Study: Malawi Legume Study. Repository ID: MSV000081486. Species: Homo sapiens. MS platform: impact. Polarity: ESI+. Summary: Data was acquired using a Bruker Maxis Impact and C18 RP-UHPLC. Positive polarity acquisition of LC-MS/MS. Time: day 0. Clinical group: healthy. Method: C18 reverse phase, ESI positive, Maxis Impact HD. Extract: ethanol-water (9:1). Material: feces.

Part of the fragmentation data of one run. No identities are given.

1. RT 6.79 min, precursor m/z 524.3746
major: 184.0742. minor: 86.0976,88.0385,98.9851,104.1076,106.0518,111.1165,125.0011,166.0553,177.1103,184.1414,185.0777,215.1447,219.1064,240.1255,258.0822,309.1396,339.2928,341.2969,342.3079,353.2991,354.3099,368.7354,421.2681,465.3352,506.3563,522.3625,522.5950.

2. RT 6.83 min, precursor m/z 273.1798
major: 273.1784. minor: 95.0867,96.0885,97.0647,110.1049,159.1175,189.0181,211.2067,212.2058,230.2334,231.1313,231.2119,258.1823,271.3060.

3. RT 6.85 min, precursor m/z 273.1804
major: 273.1807. minor: 75.0465,104.0794,109.1035,123.1207,131.1116,149.0697,161.0693,167.0004,195.0386,211.1958,212.1555,228.9846,230.2169,231.0811,231.2257,248.2317,249.2363,256.2702,267.9707,271.3152.

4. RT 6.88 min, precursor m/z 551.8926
major: 77.0612,117.0857,118.0960,173.9943,175.1270,179.0867,186.1187,195.0912,210.8849,233.1752,247.2439,267.1644,282.8667,302.1942,319.1499,323.2081,325.2255,329.1827,369.3378,393.2437,396.3008,462.2548,467.1913,494.1903,503.1784,509.6798,543.9040,549.3605.

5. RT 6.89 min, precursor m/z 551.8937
major: 81.0349,159.1395,175.1388,184.0737,185.1264,215.1494,224.0354,242.1865,258.8793,271.1499,273.1854,274.0923,298.1428,301.1339,360.2473,409.3107,418.2014,422.8178,434.1500,436.3562,454.3383,494.9984,496.5583,497.2820,516.3035,543.5830,546.1160,551.8911.

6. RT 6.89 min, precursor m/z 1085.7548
major: 1085.7482. minor: 138.0538,169.0345,195.0181,234.1764,321.7453,346.6644,356.9956,403.2790,506.1694,568.2939,575.3222,592.2607,627.3228,719.4976,758.1215,790.3438,798.2180,824.3586,837.6820,843.0145,865.1972,882.9979,884.5389,937.9813,968.9888,1023.5605,1064.3862.

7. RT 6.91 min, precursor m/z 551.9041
major: 117.0996,173.0224,176.9865,184.0747,272.1273,273.2031,302.2090,331.2133,348.0132,463.2725,491.2754,493.2811,543.3957,549.1808. minor: 88.0396,287.1962,298.3463,300.3568,303.1006,348.8738,357.1997,429.1381,482.2714,484.9922,529.0113,534.3338,546.7737,550.3420.

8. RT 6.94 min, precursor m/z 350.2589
major: 112.0297,231.1430,350.2590. minor: 75.0358,85.1014,95.0841,109.1034,131.0009,149.0128,153.0007,207.1123,223.0465,224.0575,225.1079,232.0966,232.1500,239.2394,240.2362,267.1603,291.7984,295.2011,313.2067,313.2762,314.2744,331.2126,331.2880,332.2290,332.2974.

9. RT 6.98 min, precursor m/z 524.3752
major: 104.1075,184.0737,524.3721. minor: 85.1032,86.0980,105.1124,106.0536,125.0019,185.0757,208.9970,210.9918,241.0221,258.1140,341.3080,342.3098,357.7508,358.2435,359.2465,359.7470,360.2433,361.2448,403.2180,405.2168,447.2812,506.3649,507.3677,508.3031,522.3737.

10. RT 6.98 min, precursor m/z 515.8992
major: 350.2598,350.7593. minor: 112.0287,113.0291,121.0330,149.0114,223.0509,231.1470,235.0046,240.1501,253.2959,305.9702,313.2076,314.2126,331.2151,332.2214,349.2293,350.2173,351.2610,351.7010,351.7618,352.2620,371.2679,387.2443,388.2491,405.2556,459.2474,515.8951.

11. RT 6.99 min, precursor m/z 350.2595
major: 112.0304,350.2604. minor: 85.0673,85.1011,89.0607,97.1032,121.0343,123.1256,131.0032,149.0139,167.0271,193.1660,223.0494,231.1405,232.1448,239.2376,242.1931,296.9364,305.1189,312.8950,313.2030,313.2750,314.2734,315.1982,323.1305,331.2126,332.2087,343.7865.

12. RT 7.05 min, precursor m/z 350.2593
major: 350.2598. minor: 85.1026,95.0871,100.1216,109.1033,112.0302,118.8525,130.9996,167.0246,175.1096,183.0447,205.0409,223.0500,230.1375,231.1407,237.1991,239.1680,239.2410,240.1553,240.2374,253.1469,294.0984,313.2116,313.2746,314.2808,331.2149,331.2799,332.2137.

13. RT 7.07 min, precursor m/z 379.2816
major: 379.2835. minor: 81.0710,120.0814,145.0946,164.9781,166.1690,203.0267,262.1960,289.2558,307.2536,314.2777,314.9359,350.2601,369.1562,373.2682,377.1983,377.2782.

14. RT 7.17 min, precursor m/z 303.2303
major: 303.2298. minor: 80.0522,113.0605,123.0789,124.0464,131.0051,139.0788,148.0742,176.0355,185.0845,221.1509,241.2429,244.2322,283.2931.

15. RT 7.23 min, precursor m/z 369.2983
major: 369.2949. minor: 85.0327,131.0058,132.0101,147.1158,163.1522,164.9319,180.1521,212.1642,223.1009,250.9720,258.1149,258.1552,276.1641,285.1039,313.1310,326.2119,327.3375,338.2247,351.0961,352.3787,353.2222,367.2966.

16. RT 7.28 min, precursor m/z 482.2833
major: 341.3072,342.3123,464.3081. minor: 81.0708,140.0697,140.9039,149.0243,153.0894,162.1148,184.0732,186.9462,265.1060,305.0051,310.3086,311.3079,314.2807,318.2206,335.2364,341.2462,342.0307,342.2744,343.3125,353.2285,415.1929,421.2733,464.2608,480.4034,482.2797.

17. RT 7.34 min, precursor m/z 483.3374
major: 341.3057. minor: 117.0978,126.0300,128.9606,140.0606,140.0769,155.0101,162.9995,202.8917,216.0557,237.1523,282.2591,296.9821,297.0571,310.3111,313.2788,339.2888,342.3108,343.3140,367.2871,395.0656,419.1759,421.2745,423.2980,425.2526,464.3199,480.2252,481.2634.

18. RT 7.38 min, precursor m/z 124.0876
major: 124.0876. minor: 83.0658.

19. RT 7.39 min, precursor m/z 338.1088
major: 338.1043. minor: 297.1515,320.1467.

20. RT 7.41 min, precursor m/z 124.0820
major: 83.0504,107.0866.

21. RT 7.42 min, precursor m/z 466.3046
major: 294.3181,295.3184,312.3295,448.3238,464.3158. minor: 107.9667,126.0285,128.9501,155.0091,159.0945,170.0597,187.0419,204.9839,228.9732,242.2908,292.3162,294.2871,312.2831,315.2853,339.2884,340.3309,343.1728,366.0185,392.2990,420.9845,425.3046,460.8169.

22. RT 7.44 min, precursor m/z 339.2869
major: 337.1040,339.2882. minor: 85.0650,93.0711,95.0894,140.0481,153.1260,161.9988,163.0709,179.1668,201.0810,228.2006,237.2186,238.9968,241.2211,278.7053,286.1964,301.1846,301.2193,303.2993,313.2008,321.3198,322.3239,337.0085,337.1942,337.2756.

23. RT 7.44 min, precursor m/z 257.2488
major: 257.2455. minor: 81.0686,83.0862,85.0332,85.1037,89.0626,97.0648,101.0617,115.0781,117.0904,121.1017,125.0952,131.1068,133.1062,145.1032,163.1169,163.1344,177.0390,187.1707,201.0561,201.1903,204.1815,205.1754,238.2274,240.2628.

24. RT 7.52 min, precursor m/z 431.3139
major: 431.3143. minor: 85.0284,101.0290,116.9580,120.0767,179.0659,199.1487,224.0956,226.9475,228.9780,235.1264,236.1574,237.1139,291.1737,315.1937,320.8682,339.2036,359.1549,365.3078,366.1382,389.1328,409.2030,417.3185,428.1858,428.3763,429.1905,429.2772,429.3293.

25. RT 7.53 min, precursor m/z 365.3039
major: 365.3031. minor: 167.0185,181.0492,209.0488,271.1442,273.2103,319.1855,321.9923,362.7914.

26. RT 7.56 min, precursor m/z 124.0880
major: 124.0876. minor: 83.0606,84.0451,84.9604,112.0275,116.9722.

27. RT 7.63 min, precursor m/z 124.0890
major: 124.0886. minor: 107.0592,107.0812.

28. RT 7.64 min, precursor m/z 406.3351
major: 406.3350. minor: 85.1001,188.9304,192.9224,193.0910,233.0276,265.0880,337.0483,339.2221,339.2923,343.1881,361.3282,363.2272,366.1531,383.1977,404.3248.

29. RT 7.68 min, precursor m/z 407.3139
major: 407.3153. minor: 80.9482,83.0859,100.0803,153.0562,155.0000,160.1068,165.0718,169.0357,174.1050,184.0729,195.1036,225.0275,234.7938,264.2719,270.9849,273.2550,277.1456,284.1393,322.1671,323.1114,334.7648,347.3017,350.1552,351.3664,359.1681,405.2082,405.2619.

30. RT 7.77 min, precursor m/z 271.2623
major: 109.1051,271.2600. minor: 82.9383,85.1045,87.0417,99.0799,103.0765,131.1053,135.0993,149.0960,153.1273,173.1101,190.1110,191.1735,230.1382,254.1280.
